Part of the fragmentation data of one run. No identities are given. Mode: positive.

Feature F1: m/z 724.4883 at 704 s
idx	MZ	abundance
1	120.9674	60
2	149.1376	28
3	164.0114	90
4	167.9891	29
5	188.9699	30
6	240.2435	29
7	251.2448	35
8	265.2625	28
9	288.2145	33
10	459.2652	29
11	558.9518	30
12	561.4517	38
13	561.5020	100
14	563.4699	50
15	563.4977	59
16	583.4490	76
17	583.4968	41
18	584.4991	61
19	585.4586	60
20	585.5155	29
21	586.5259	32
22	681.4831	29
23	683.4657	36
24	684.7467	36
25	685.4520	62
26	721.4633	39
27	722.4949	33
28	722.6111	37

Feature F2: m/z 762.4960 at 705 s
idx	MZ	abundance
1	95.0865	12
2	112.1160	7
3	164.0073	9
4	167.9750	19
5	186.0004	12
6	194.9860	12
7	198.9822	9
8	301.2090	8
9	305.2047	12
10	313.2100	10
11	341.0271	8
12	347.0314	8
13	374.2197	7
14	416.1770	10
15	427.2147	9
16	429.2523	7
17	441.2365	10
18	453.2449	10
19	480.2759	7
20	494.3250	7
21	529.1362	7
22	565.4959	11
23	611.3647	10
24	626.4276	8
25	627.0573	9
26	719.4758	7
27	760.4957	8
28	762.4933	100

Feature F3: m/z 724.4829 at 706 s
idx	MZ	abundance
1	120.9680	21
2	145.9965	32
3	164.0082	100
4	165.0197	23
5	181.1227	27
6	220.0938	23
7	260.9927	19
8	293.0203	21
9	408.2838	20
10	415.2289	22
11	428.2621	29
12	561.4315	22
13	561.4915	53
14	563.5025	69
15	583.4651	27
16	585.4620	22
17	585.5160	20
18	603.5741	25
19	625.5093	35
20	653.5995	20
21	677.4314	21
22	681.4576	30
23	683.4792	41
24	685.4407	46
25	706.5294	19
26	720.4866	22
27	720.5772	22
28	721.4752	53

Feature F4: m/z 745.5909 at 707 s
idx	MZ	abundance
1	123.1159	8
2	148.9772	8
3	151.1490	8
4	164.0061	8
5	194.9722	10
6	195.0087	100
7	226.2263	8
8	309.2930	10
9	324.2151	11
10	350.9669	7
11	435.2106	7
12	463.2338	7
13	478.2653	8
14	492.2505	9
15	549.4875	11
16	552.5206	10
17	575.5153	12
18	578.5256	9
19	579.5539	10
20	579.5909	9
21	580.4883	11
22	604.5410	16
23	660.6521	10
24	675.5418	10
25	701.4177	8
26	743.3089	9
27	743.5048	22
28	743.5475	10

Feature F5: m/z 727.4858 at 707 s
idx	MZ	abundance
1	95.0906	3
2	120.9685	4
3	151.9142	3
4	164.0090	3
5	165.0160	3
6	179.0080	2
7	195.0131	8
8	201.1651	3
9	263.1421	3
10	265.2534	2
11	277.1386	5
12	393.1624	3
13	562.4908	2
14	563.5089	6
15	564.5017	3
16	583.4855	4
17	585.4742	4
18	586.4771	4
19	586.5421	3
20	589.4816	3
21	684.5032	3
22	686.5005	2
23	724.7979	3
24	725.2089	6
25	725.4089	4
26	725.5068	11
27	725.8221	10
28	727.4944	100

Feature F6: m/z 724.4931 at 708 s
idx	MZ	abundance
1	106.0748	33
2	120.9666	85
3	164.0063	100
4	165.0041	25
5	176.9992	25
6	255.2121	25
7	330.0079	30
8	343.0158	29
9	386.3510	25
10	428.2036	27
11	431.2409	24
12	473.0425	24
13	563.5023	69
14	564.5048	33
15	574.8289	25
16	583.4744	25
17	584.5000	30
18	585.4756	52
19	586.4847	37
20	672.3876	23
21	681.4637	24
22	683.4558	44
23	685.4321	34
24	705.4717	31
25	706.5067	23
26	721.4655	23
27	722.4512	23
28	722.5110	27

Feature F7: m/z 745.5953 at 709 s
idx	MZ	abundance
1	115.0200	17
2	137.1333	15
3	159.1035	19
4	165.0022	13
5	178.1641	13
6	195.0048	60
7	210.0709	19
8	225.2191	18
9	265.2499	17
10	364.9834	13
11	427.2477	18
12	443.2762	14
13	475.2310	14
14	578.5249	16
15	594.3830	15
16	600.4880	22
17	603.5388	17
18	604.5042	20
19	663.4276	15
20	675.4935	13
21	675.5691	19
22	676.0451	15
23	698.5046	24
24	709.3840	16
25	743.5477	20
26	743.5798	19
27	743.7252	15
28	745.5881	100

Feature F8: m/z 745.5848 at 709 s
idx	MZ	abundance
1	121.1030	18
2	163.1545	13
3	166.0200	12
4	185.9886	14
5	194.9951	58
6	198.9099	10
7	215.1391	14
8	239.2416	10
9	247.2561	11
10	265.2542	15
11	288.9509	11
12	294.9682	11
13	298.9459	14
14	417.2405	13
15	442.3115	15
16	449.1952	15
17	549.4855	12
18	552.5193	11
19	573.4779	11
20	601.4747	12
21	603.5417	13
22	661.4639	15
23	723.8631	13
24	725.0954	15
25	743.4648	16
26	743.5084	15
27	743.9064	11
28	745.5906	100

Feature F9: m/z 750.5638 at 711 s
idx	MZ	abundance
1	124.0955	13
2	142.9497	14
3	169.0157	13
4	179.1777	20
5	195.0038	15
6	305.0860	13
7	427.2091	21
8	453.2266	21
9	480.2489	13
10	579.3582	83
11	580.3858	12
12	605.5580	12
13	611.5035	26
14	665.0005	13
15	685.5209	19
16	693.4844	13
17	705.5018	100
18	706.5061	58
19	709.3900	31
20	710.2585	15
21	710.3810	29
22	711.4674	15
23	712.3817	13
24	713.4573	17
25	747.2313	15
26	747.5911	16
27	748.4811	80
28	748.5359	25

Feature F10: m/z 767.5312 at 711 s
idx	MZ	abundance
1	164.0049	19
2	165.0243	19
3	169.0133	20
4	195.0017	30
5	198.9655	47
6	198.9887	31
7	216.9888	15
8	226.0212	17
9	327.1049	21
10	406.1035	18
11	454.2177	16
12	510.1024	18
13	580.3600	30
14	587.3245	21
15	604.5477	24
16	625.5027	25
17	625.5859	16
18	626.5768	16
19	705.4738	27
20	723.5236	19
21	723.6135	19
22	727.3872	23
23	727.4758	100
24	728.4663	65
25	729.4999	18
26	764.7112	20
27	765.4330	39
28	765.4752	19

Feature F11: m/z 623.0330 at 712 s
idx	MZ	abundance
1	191.9632	13
2	208.9686	14
3	230.9049	12
4	267.1703	13
5	267.9409	15
6	292.9308	13
7	331.9508	19
8	351.9747	16
9	352.9557	12
10	363.1622	14
11	365.9601	13
12	393.9837	15
13	414.0038	14
14	415.9719	21
15	416.9622	16
16	457.9808	22
17	475.9969	16
18	477.9885	19
19	478.9822	14
20	519.9828	12
21	540.0012	99
22	541.0165	16
23	558.0151	33
24	567.3254	13
25	619.6123	13
26	621.3534	19
27	621.4094	15
28	623.0418	100

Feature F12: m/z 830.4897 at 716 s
idx	MZ	abundance
1	123.0814	12
2	124.0833	15
3	125.0873	25
4	127.0837	13
5	167.9720	15
6	185.9875	14
7	198.9862	13
8	209.0414	12
9	221.0950	24
10	252.0758	13
11	295.2293	16
12	357.1544	22
13	361.1247	14
14	396.9279	13
15	533.2850	13
16	561.3186	13
17	694.4426	15
18	697.0151	15
19	705.5349	17
20	706.5444	21
21	727.4891	13
22	728.4545	13
23	762.4999	100
24	763.5106	27
25	765.4871	14
26	768.0098	14
27	827.7874	13
28	828.0088	12

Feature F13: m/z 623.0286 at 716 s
idx	MZ	abundance
1	102.0651	15
2	109.1053	26
3	182.9768	12
4	250.9359	16
5	254.9230	12
6	261.1243	13
7	261.9516	14
8	301.7594	13
9	307.0806	13
10	309.9583	14
11	327.9469	17
12	329.9442	14
13	331.9464	25
14	362.9919	15
15	366.9837	12
16	373.9840	15
17	393.9769	32
18	411.9837	17
19	413.9723	15
20	415.9988	14
21	427.9560	13
22	455.9873	24
23	476.0036	31
24	477.9970	63
25	540.0103	100
26	557.9955	17
27	620.3676	14
28	623.0261	70

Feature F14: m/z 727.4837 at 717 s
idx	MZ	abundance
1	111.1171	1
2	120.9697	2
3	123.1286	1
4	146.0042	1
5	164.0063	5
6	195.0057	2
7	279.2704	1
8	325.2804	1
9	561.4865	1
10	563.5026	1
11	564.4783	1
12	585.3893	1
13	585.4730	2
14	586.4860	1
15	589.5132	1
16	642.3729	1
17	643.4018	1
18	675.3879	1
19	683.4470	1
20	684.4611	1
21	685.4290	1
22	724.2156	1
23	724.4222	1
24	725.1838	3
25	725.5138	1
26	725.5553	1
27	725.8169	1
28	727.4789	100

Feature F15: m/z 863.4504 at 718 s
idx	MZ	abundance
1	120.9733	12
2	125.0523	15
3	184.9747	8
4	220.9007	7
5	225.2060	11
6	413.3188	6
7	465.3428	9
8	548.1855	13
9	603.5364	10
10	633.2203	12
11	704.1611	6
12	722.5117	9
13	724.4911	11
14	727.4890	100
15	728.4609	15
16	728.5071	35
17	729.5010	21
18	739.0074	7
19	743.5021	7
20	788.6004	10
21	791.4840	7
22	794.5168	8
23	795.5032	7
24	811.6431	14
25	818.9682	8
26	831.7178	7
27	861.6282	12
28	861.6694	6

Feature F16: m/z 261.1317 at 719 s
idx	MZ	abundance
1	132.9962	11
2	137.0800	10
3	148.0857	14
4	156.0838	15
5	175.0496	8
6	186.1032	9
7	190.8778	5
8	202.8608	8
9	203.1068	6
10	229.9605	6
11	242.1646	8
12	245.8895	9
13	261.1356	100

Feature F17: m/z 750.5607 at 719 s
idx	MZ	abundance
1	95.0796	13
2	195.0165	13
3	238.8325	12
4	289.1714	10
5	358.9511	11
6	416.2228	10
7	428.2479	11
8	431.2578	12
9	453.2236	19
10	454.2226	39
11	484.2682	12
12	507.2708	11
13	565.4760	10
14	579.3510	90
15	580.3591	26
16	581.3610	14
17	589.5286	11
18	590.5181	12
19	705.4024	10
20	705.4929	100
21	706.4939	63
22	707.5349	11
23	709.3928	22
24	710.3824	10
25	710.4674	12
26	724.8538	17
27	736.5480	14
28	748.4948	28

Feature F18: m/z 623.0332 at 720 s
idx	MZ	abundance
1	172.9903	27
2	221.0925	29
3	269.9414	22
4	289.9321	22
5	290.9201	25
6	291.9532	20
7	300.9245	20
8	310.3167	22
9	312.9585	20
10	323.1659	25
11	331.9516	26
12	352.9612	22
13	393.9766	19
14	412.9921	19
15	414.9447	20
16	416.0168	28
17	436.3999	20
18	455.9751	30
19	477.9923	85
20	494.0186	24
21	539.9954	100
22	540.0344	65
23	555.2271	21
24	558.0395	47
25	559.0184	24
26	619.3884	21
27	621.4294	45
28	623.0262	79

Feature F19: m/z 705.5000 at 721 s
idx	MZ	abundance
1	195.0005	12
2	239.2405	10
3	251.0457	8
4	327.0969	10
5	328.0820	11
6	328.2753	8
7	356.1388	10
8	371.1206	12
9	393.3018	12
10	437.1984	11
11	453.2124	84
12	454.2077	15
13	561.4392	11
14	561.4952	9
15	563.5032	16
16	564.5142	17
17	565.5194	15
18	570.5427	8
19	579.3674	69
20	580.3755	31
21	581.3897	9
22	660.3552	10
23	661.4929	10
24	681.9983	16
25	691.5872	9
26	702.1452	13
27	703.5307	10
28	705.5017	100

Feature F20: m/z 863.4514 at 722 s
idx	MZ	abundance
1	115.9686	11
2	199.9974	13
3	239.0339	8
4	425.0217	9
5	487.0436	7
6	535.4624	7
7	591.4505	8
8	637.3609	6
9	647.4341	7
10	655.3165	6
11	693.0139	11
12	705.4831	6
13	725.9193	4
14	727.3368	5
15	727.4061	15
16	727.4882	100
17	727.5705	15
18	728.3117	7
19	728.4986	39
20	729.4802	8
21	738.3698	8
22	738.9479	7
23	789.2296	7
24	796.5267	5
25	820.8525	10
26	861.5656	8

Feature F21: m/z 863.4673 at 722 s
idx	MZ	abundance
1	148.9579	9
2	158.9871	12
3	162.1240	9
4	181.0452	9
5	197.0855	11
6	285.8817	7
7	327.8800	9
8	402.1648	10
9	428.1176	8
10	452.3322	7
11	495.1842	8
12	505.0001	6
13	545.0132	10
14	648.3122	8
15	726.9167	8
16	727.1379	7
17	727.4711	100
18	728.2208	6
19	728.4811	39
20	729.4099	6
21	729.5015	8
22	730.5162	8
23	738.5639	10
24	749.6129	11
25	776.4899	7
26	779.4637	8
27	799.4426	11
28	860.8809	8

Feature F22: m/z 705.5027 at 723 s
idx	MZ	abundance
1	95.0848	22
2	149.1367	11
3	224.9952	13
4	233.2318	14
5	267.0042	11
6	293.2208	15
7	327.0835	60
8	328.0805	21
9	329.3182	13
10	338.3479	12
11	355.0779	19
12	425.3233	14
13	425.3698	11
14	453.2179	76
15	454.2467	17
16	510.4570	10
17	562.4964	12
18	563.4947	46
19	564.4835	10
20	564.5175	15
21	565.5531	13
22	579.3542	44
23	580.3484	20
24	580.3768	32
25	663.2648	10
26	682.8570	12
27	703.5697	14
28	705.4982	100

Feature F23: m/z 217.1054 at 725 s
idx	MZ	abundance
1	157.0753	6
2	160.1039	8
3	173.0899	8
4	173.1130	14
5	174.1095	9
6	178.1104	10
7	217.1071	100

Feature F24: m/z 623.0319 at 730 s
idx	MZ	abundance
1	165.0212	5
2	184.0793	6
3	186.9652	6
4	191.9639	6
5	289.9494	6
6	311.9405	7
7	329.9622	8
8	331.9512	14
9	353.9498	6
10	393.9602	14
11	394.0098	6
12	395.9497	8
13	413.9711	7
14	415.9702	10
15	416.9480	9
16	455.9904	15
17	457.9817	6
18	475.9864	25
19	476.0284	12
20	477.9913	25
21	497.9933	5
22	539.9302	6
23	540.0077	100
24	541.0017	17
25	558.0129	27
26	559.0152	8
27	601.9719	6
28	623.0259	89

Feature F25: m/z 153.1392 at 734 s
idx	MZ	abundance
1	96.0819	9
2	98.0843	12
3	111.0887	14
4	125.0815	9
5	125.1105	21
6	135.0927	13
7	136.0971	9
8	137.0955	10
9	151.1065	8
10	153.1406	100

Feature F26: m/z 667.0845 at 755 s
idx	MZ	abundance
1	477.9958	2
2	540.0096	7
3	558.0270	4
4	622.0276	100
5	623.0033	16
6	623.0643	12
7	624.0049	2

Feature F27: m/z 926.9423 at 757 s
idx	MZ	abundance
1	190.8814	14
2	227.9297	12
3	235.9032	12
4	246.8647	100
5	247.8672	17
6	254.8865	25
7	258.8966	28
8	260.8951	14
9	264.8764	40
10	282.8920	14
11	289.9109	19
12	305.9073	35
13	321.9373	14
14	456.7976	15
15	465.8906	14
16	504.6818	12
17	570.5811	12
18	585.3903	20
19	680.6288	15
20	695.9526	14
21	705.9750	16
22	720.6803	12
23	721.9570	15
24	739.9810	14
25	751.6219	15
26	780.5956	14
27	876.1210	19
28	923.0242	14

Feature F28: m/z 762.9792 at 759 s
idx	MZ	abundance
1	140.9133	14
2	373.9542	15
3	502.0147	18
4	525.9318	15
5	540.0059	33
6	549.9795	15
7	564.0503	16
8	588.5944	20
9	602.0243	29
10	603.0530	16
11	625.2765	16
12	674.2504	18
13	677.9512	100
14	677.9871	95
15	678.9747	28
16	693.9948	30
17	695.9683	47
18	695.9933	60
19	696.9485	15
20	706.0178	23
21	716.8989	17
22	721.9570	78
23	722.0022	73
24	722.9202	19
25	737.9519	15
26	739.9277	25
27	740.9919	15
28	741.0103	16

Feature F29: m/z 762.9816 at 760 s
idx	MZ	abundance
1	192.0300	10
2	236.9158	10
3	253.0133	11
4	415.9709	18
5	421.7416	12
6	455.9964	10
7	519.9084	12
8	539.9987	21
9	542.0079	12
10	544.0360	12
11	601.9547	12
12	602.0245	34
13	602.0882	15
14	622.0199	18
15	675.9429	13
16	677.9039	11
17	677.9771	100
18	678.9694	35
19	694.0114	17
20	695.9985	41
21	696.9669	19
22	701.9565	14
23	705.9774	16
24	721.9260	30
25	721.9642	29
26	739.9656	22
27	740.0278	14
28	740.9932	13

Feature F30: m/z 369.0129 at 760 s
idx	MZ	abundance
1	166.8595	47
2	208.9321	44
3	229.9097	37
4	230.8902	85
5	238.8831	46
6	249.9755	73
7	264.8672	41
8	267.0711	53
9	269.8600	53
10	270.7951	58
11	279.9788	45
12	289.0093	41
13	296.8322	49
14	300.1034	68
15	300.9853	53
16	302.3018	59
17	302.9550	59
18	310.9579	45
19	318.7925	51
20	331.9727	100
21	340.0271	62
22	355.9549	71

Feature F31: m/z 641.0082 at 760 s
idx	MZ	abundance
1	212.8335	25
2	230.8695	27
3	235.9073	27
4	256.8394	31
5	263.9254	25
6	313.8412	33
7	318.7941	33
8	326.8029	24
9	391.0230	32
10	392.7910	27
11	446.2845	27
12	476.1851	35
13	500.3377	32
14	506.3834	41
15	522.5597	26
16	530.6820	25
17	544.1843	49
18	558.7833	28
19	563.0110	25
20	563.1834	25
21	568.6115	69
22	575.0814	24
23	578.0548	22
24	582.0195	22
25	585.3032	32
26	602.0134	100
27	603.0393	22
28	622.0384	22

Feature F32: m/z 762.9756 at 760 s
idx	MZ	abundance
1	124.9895	11
2	230.1175	13
3	234.8731	14
4	309.9618	12
5	396.8025	10
6	488.3562	10
7	520.0333	19
8	539.9872	27
9	541.7374	13
10	593.6021	10
11	602.0259	41
12	622.0182	12
13	675.9305	13
14	675.9766	12
15	677.9626	100
16	679.0403	10
17	683.9174	10
18	693.8948	13
19	695.8817	13
20	695.9706	56
21	696.9730	14
22	703.9330	12
23	719.9749	12
24	721.8752	12
25	721.9623	69
26	723.9529	9
27	739.9585	24
28	740.9832	13

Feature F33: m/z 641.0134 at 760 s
idx	MZ	abundance
1	251.8609	41
2	297.0899	49
3	365.3123	31
4	372.8431	46
5	378.0417	47
6	408.1690	27
7	440.3512	44
8	464.0931	22
9	474.7065	37
10	486.3481	61
11	510.2189	43
12	530.5115	37
13	534.9860	31
14	554.6719	57
15	558.7509	23
16	562.0173	39
17	582.0132	25
18	582.6803	38
19	585.3493	27
20	601.9460	37
21	602.0041	100
22	603.0237	23
23	617.9610	25
24	622.0156	23
25	623.0109	28
26	636.6835	29
27	637.9862	43
28	641.0074	87

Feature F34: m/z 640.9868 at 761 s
idx	MZ	abundance
1	131.9174	19
2	175.9583	26
3	206.9171	19
4	252.8690	21
5	319.8037	25
6	320.8642	41
7	338.8365	23
8	350.8178	22
9	392.2426	20
10	443.1619	30
11	454.8977	23
12	461.0810	26
13	470.9959	29
14	476.7249	25
15	501.9784	24
16	538.0300	18
17	541.6521	24
18	546.9404	22
19	556.6660	25
20	557.7323	22
21	557.8895	30
22	568.8214	30
23	576.9990	21
24	582.6412	22
25	601.9907	40
26	602.0314	100
27	604.0309	32
28	633.6046	18

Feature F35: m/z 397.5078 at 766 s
idx	MZ	abundance
1	113.9549	9
2	113.9633	11
3	115.9624	100
4	125.9783	9
5	132.9779	9
6	133.9715	20
7	155.0434	14
8	156.9783	9
9	177.9584	9
10	188.9340	9
11	192.8396	9
12	199.9614	9
13	238.0160	9
14	253.3153	10
15	276.9721	13
16	277.9693	11
17	286.9742	11
18	298.9412	15
19	316.9935	12
20	317.9722	17
21	318.9788	13
22	329.1875	9
23	330.9406	10
24	338.9576	8
25	354.8863	9
26	359.1375	9
27	375.9802	9
28	390.0208	10

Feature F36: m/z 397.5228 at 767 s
idx	MZ	abundance
1	113.9519	23
2	115.9281	9
3	115.9626	100
4	131.0015	10
5	133.9773	29
6	136.1185	11
7	177.9755	9
8	209.9670	11
9	225.9368	9
10	227.9328	13
11	229.9275	12
12	230.9069	10
13	243.9396	10
14	269.7131	10
15	277.9773	14
16	287.9425	10
17	289.9522	13
18	295.1698	9
19	295.9670	24
20	307.9791	18
21	309.1806	11
22	316.9280	9
23	317.9849	10
24	353.9623	12
25	355.9717	12
26	393.9556	21
27	395.8731	10
28	395.9916	10

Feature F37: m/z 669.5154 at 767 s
idx	MZ	abundance
1	125.9901	2
2	246.8414	2
3	331.9595	5
4	354.9573	3
5	393.9983	2
6	410.8636	2
7	415.9853	3
8	476.0107	5
9	477.9890	7
10	540.0151	12
11	541.0161	2
12	557.9849	2
13	602.0046	4
14	602.0515	3
15	603.0292	2
16	622.0431	100
17	622.2432	2
18	622.9730	6
19	623.0415	26
20	624.0109	7
21	624.0707	2

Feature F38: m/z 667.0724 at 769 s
idx	MZ	abundance
1	393.9106	2
2	393.9455	4
3	477.9846	3
4	539.9814	5
5	540.0107	4
6	540.0829	2
7	601.9918	3
8	621.8312	6
9	621.9153	18
10	622.0200	100
11	622.8980	2
12	623.0374	12
13	624.0385	3
14	624.1147	2
15	649.9573	2

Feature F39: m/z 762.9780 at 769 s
idx	MZ	abundance
1	207.8812	8
2	230.8894	12
3	292.9295	7
4	309.9670	7
5	344.8922	11
6	357.0677	7
7	418.8810	8
8	535.4501	7
9	539.9921	12
10	564.0405	12
11	571.1749	9
12	571.8769	7
13	602.0267	23
14	603.0350	9
15	622.0483	16
16	655.9696	8
17	675.9827	8
18	677.9688	100
19	678.9708	16
20	695.9778	27
21	701.9709	7
22	706.9734	7
23	721.9653	43
24	722.9750	11
25	725.9445	8
26	739.9285	13
27	739.9741	41
28	740.9896	9

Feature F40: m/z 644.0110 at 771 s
idx	MZ	abundance
1	125.9918	12
2	140.9222	11
3	191.9606	9
4	309.9405	10
5	310.9997	6
6	337.0954	10
7	394.9610	5
8	414.7699	9
9	423.9492	6
10	435.2131	11
11	455.9907	9
12	495.2283	13
13	518.5781	4
14	522.0021	9
15	531.0276	6
16	540.0086	5
17	541.6625	12
18	544.3365	5
19	558.6831	12
20	561.9824	8
21	562.0132	7
22	597.9620	8
23	602.0073	18
24	603.0576	7
25	619.9611	8
26	621.9551	8
27	622.0129	7
28	644.0031	100

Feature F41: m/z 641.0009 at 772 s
idx	MZ	abundance
1	282.8874	21
2	319.9848	22
3	324.1269	17
4	411.8046	36
5	426.8043	22
6	475.9912	24
7	534.7318	47
8	539.6678	27
9	548.6606	14
10	574.0585	32
11	582.0021	52
12	599.2311	26
13	601.8259	32
14	602.0264	100
15	603.0223	71
16	603.3362	28
17	615.6283	19
18	622.0311	15
19	623.0288	28
20	640.9955	47

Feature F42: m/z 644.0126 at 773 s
idx	MZ	abundance
1	191.9565	8
2	207.9462	8
3	216.9394	10
4	250.8625	7
5	287.9347	9
6	298.8767	9
7	317.8815	7
8	331.9503	6
9	361.8364	6
10	382.8796	11
11	389.8434	10
12	396.9610	6
13	405.3987	9
14	412.7268	7
15	419.7185	7
16	429.1263	6
17	445.9192	10
18	452.0719	9
19	465.7588	9
20	480.8256	9
21	496.0064	9
22	497.0013	12
23	540.0074	10
24	582.0275	19
25	602.0254	54
26	603.0581	7
27	641.4893	13
28	644.0059	100

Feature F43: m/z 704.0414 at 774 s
idx	MZ	abundance
1	104.9074	13
2	186.9600	15
3	188.9143	8
4	292.9207	18
5	304.9278	16
6	314.9922	12
7	365.6830	8
8	377.0224	13
9	384.7962	8
10	451.7516	9
11	453.8116	11
12	456.7003	7
13	459.9808	11
14	501.8323	14
15	534.9694	10
16	540.0021	7
17	558.0051	10
18	575.0400	11
19	602.0314	7
20	624.0740	10
21	624.4703	14
22	643.8474	13
23	644.0097	100
24	645.0109	14
25	646.0558	14
26	672.9100	9
27	685.9733	8
28	701.9766	9

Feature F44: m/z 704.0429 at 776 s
idx	MZ	abundance
1	214.9208	12
2	254.9297	9
3	319.8730	10
4	344.8890	6
5	363.7858	9
6	410.9651	14
7	473.1406	9
8	510.7232	9
9	517.9593	7
10	519.4113	11
11	533.9419	6
12	574.7916	9
13	581.9450	11
14	583.0193	10
15	585.7512	10
16	602.0370	14
17	621.9581	11
18	622.0375	10
19	644.0237	100
20	644.0785	13
21	645.0193	18
22	645.0419	19
23	651.4993	11
24	656.9946	12
25	661.6262	5
26	677.9752	7

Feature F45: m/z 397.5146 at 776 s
idx	MZ	abundance
1	113.9642	9
2	115.9581	100
3	116.0283	12
4	116.9581	12
5	133.9648	30
6	151.9769	11
7	265.9729	12
8	269.9374	10
9	286.9740	24
10	288.9199	12
11	289.9920	9
12	295.9820	10
13	297.9955	12
14	307.9680	12
15	308.9816	28
16	311.9530	11
17	316.9921	11
18	318.9841	10
19	329.9803	11
20	332.1389	10
21	337.0046	20
22	339.9988	14
23	348.9890	14
24	357.0075	13
25	371.9576	14
26	373.9731	13
27	380.8056	11
28	393.9641	18

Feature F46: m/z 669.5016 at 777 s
idx	MZ	abundance
1	331.9374	3
2	476.0027	2
3	477.9945	3
4	540.0016	12
5	541.0181	3
6	558.0163	6
7	601.9944	2
8	622.0226	100
9	622.1273	2
10	623.0317	18
11	624.0231	4

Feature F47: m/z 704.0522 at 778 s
idx	MZ	abundance
1	300.9204	10
2	355.9299	14
3	359.2151	12
4	368.7203	7
5	370.8382	18
6	448.6941	5
7	458.7213	7
8	473.6943	9
9	498.7910	9
10	517.6882	14
11	531.3115	10
12	560.9273	11
13	562.0286	6
14	589.0242	13
15	601.9626	5
16	602.0175	20
17	621.9485	7
18	622.0596	6
19	644.0096	100
20	644.9728	22
21	645.0117	15
22	645.9540	9
23	685.9602	13
24	695.9785	9

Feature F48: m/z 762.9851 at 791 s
idx	MZ	abundance
1	176.9975	16
2	333.9975	17
3	383.2479	17
4	501.9959	15
5	505.9305	16
6	520.0279	12
7	539.9985	31
8	540.0396	12
9	540.0859	14
10	583.0471	17
11	602.0244	32
12	602.0489	36
13	617.8937	14
14	656.7642	16
15	675.9676	14
16	677.9547	100
17	678.9669	12
18	679.0063	13
19	680.9154	13
20	695.9807	27
21	699.9474	19
22	719.9738	16
23	721.9564	48
24	722.9460	32
25	725.9536	11
26	739.9432	36
27	739.9754	51
28	741.9466	12

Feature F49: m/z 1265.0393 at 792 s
idx	MZ	abundance
1	457.6938	18
2	465.3232	14
3	574.8012	9
4	582.8405	9
5	622.0537	13
6	626.8854	9
7	628.9013	5
8	629.4635	9
9	643.5875	8
10	643.8377	11
11	643.9946	100
12	645.0073	27
13	645.9974	7
14	713.4922	11
15	951.6979	10

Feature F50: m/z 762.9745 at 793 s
idx	MZ	abundance
1	320.8154	14
2	333.9502	11
3	351.9826	13
4	402.8926	16
5	463.1390	11
6	478.0015	14
7	482.0331	14
8	519.0339	11
9	519.9848	11
10	547.9384	12
11	548.8571	14
12	567.7724	11
13	582.0048	17
14	602.0487	24
15	622.0293	15
16	624.0141	12
17	676.8895	12
18	677.9760	100
19	678.9935	17
20	695.9766	46
21	698.0013	13
22	705.9841	43
23	719.9827	12
24	721.9053	15
25	721.9564	68
26	722.9684	23
27	723.9316	11
28	740.0133	27

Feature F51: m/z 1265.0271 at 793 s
idx	MZ	abundance
1	379.8292	10
2	532.8813	13
3	598.6174	11
4	621.3753	7
5	622.0060	8
6	622.0530	9
7	641.2949	13
8	644.0026	100
9	645.0016	21
10	645.0693	13
11	649.0446	9
12	795.5870	10
13	835.2449	12
14	869.5190	13
15	1005.7166	10
16	1117.4086	9
17	1146.3484	5
18	1175.5129	9
19	1197.4219	16

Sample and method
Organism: Trachymyrmex septentrionalis fungus garden
Instrument: maXis
Method: C18 UHPLC, maXis Q-TOF ESI
Extract: DCM:MeOH 2:1
Material: fungus garden
Study: 20180213 NSF FGA metadata MassIVE
